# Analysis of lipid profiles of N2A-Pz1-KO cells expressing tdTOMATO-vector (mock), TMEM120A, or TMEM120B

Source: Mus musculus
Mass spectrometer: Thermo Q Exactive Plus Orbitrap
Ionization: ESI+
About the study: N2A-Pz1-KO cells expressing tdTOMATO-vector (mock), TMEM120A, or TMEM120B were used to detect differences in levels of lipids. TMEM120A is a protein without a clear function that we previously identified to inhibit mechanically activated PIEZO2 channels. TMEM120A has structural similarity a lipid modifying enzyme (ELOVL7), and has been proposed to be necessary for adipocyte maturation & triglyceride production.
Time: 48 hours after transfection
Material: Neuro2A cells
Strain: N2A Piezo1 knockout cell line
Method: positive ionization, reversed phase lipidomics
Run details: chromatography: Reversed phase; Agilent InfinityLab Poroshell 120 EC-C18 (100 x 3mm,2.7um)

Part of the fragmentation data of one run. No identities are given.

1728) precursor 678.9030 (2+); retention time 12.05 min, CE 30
ProductMz|Relative intensity
264.2682|100
204.0865|38
186.0760|29
126.0551|29
274.0917|28
520.5084|25
138.0547|21
144.0653|20
265.2715|11
121.0284|10
282.2785|10
167.0337|9
502.4984|9
682.5604|9
252.2680|9
197.0445|8
844.6157|8
168.0654|7
521.5089|6
179.0332|5
184.0737|5
292.1025|5
96.0448|4
504.5129|3
845.6086|3
98.0604|3
215.0548|3
1047.6763|3

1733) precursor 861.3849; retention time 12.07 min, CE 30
ProductMz|Relative intensity
88.1126|100
97.0379|5
790.0187|3
758.3395|3
533.1363|2
421.3188|2
821.4440|2
445.0543|2
104.9280|2
397.7334|2
62.9530|2
172.7926|2
97.9901|2
107.0649|2

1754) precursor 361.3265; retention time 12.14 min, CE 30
ProductMz|Relative intensity
129.0182|100
185.0806|60
361.3264|38
157.0128|7
139.0025|5
259.1535|4
57.0706|3
111.0078|3
68.9977|2
163.0753|1

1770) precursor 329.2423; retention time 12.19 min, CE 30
ProductMz|Relative intensity
329.2421|100
98.9845|12
174.9916|2
97.0337|1
129.0186|1
97.0390|1
271.1122|1
320.1544|1
157.0122|1
80.0172|1
277.8917|1

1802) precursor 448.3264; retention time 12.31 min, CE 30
ProductMz|Relative intensity
88.1126|100
113.0601|3
98.9845|2
97.0363|2

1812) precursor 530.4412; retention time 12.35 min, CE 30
ProductMz|Relative intensity
88.1126|100
97.0366|17
202.0309|5
256.1125|3

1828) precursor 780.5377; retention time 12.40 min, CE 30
ProductMz|Relative intensity
184.0731|100
86.0969|9
222.0883|7
124.9998|4
59.0737|4
58.0658|3
354.1305|2
650.4355|2
60.0814|2
550.3484|2
282.1099|1
522.3169|1
341.1226|1
104.1070|1
97.0387|1

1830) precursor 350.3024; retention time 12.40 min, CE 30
ProductMz|Relative intensity
350.3014|100
74.0971|15
98.0605|14
97.0375|12
151.0962|9
88.1127|6
97.0654|5

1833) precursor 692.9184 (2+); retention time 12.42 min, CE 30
ProductMz|Relative intensity
264.2681|100
204.0863|41
126.0549|34
186.0759|28
548.5394|26
274.0920|26
138.0548|24
144.0653|23
265.2717|12
121.0285|10
168.0655|10
167.0335|10
236.2371|10
282.2780|9
710.5912|9
197.0442|8
872.6384|8
252.2683|8
530.5287|7
184.0730|6
549.5434|6
97.0345|5
292.1010|5
96.0446|4
98.0603|4
151.0386|4
256.0814|4
1075.7183|4

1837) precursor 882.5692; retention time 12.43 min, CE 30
ProductMz|Relative intensity
184.0731|100
86.0969|10
283.0183|9
222.0885|7
124.9997|4
72.0760|2
622.4896|2
354.1312|2
282.1099|2
284.0224|1
104.1071|1
452.2027|1

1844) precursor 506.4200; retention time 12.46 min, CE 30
ProductMz|Relative intensity
88.1126|100
97.0341|2
202.2365|1

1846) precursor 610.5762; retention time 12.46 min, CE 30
ProductMz|Relative intensity
283.2625|100
610.5753|51
255.2311|18
311.2943|17
71.0861|4
97.0370|2
184.0731|2
57.0707|2
425.3969|2
379.0978|2
69.0706|2
603.7259|1
495.4275|1
208.0294|1
337.3360|1
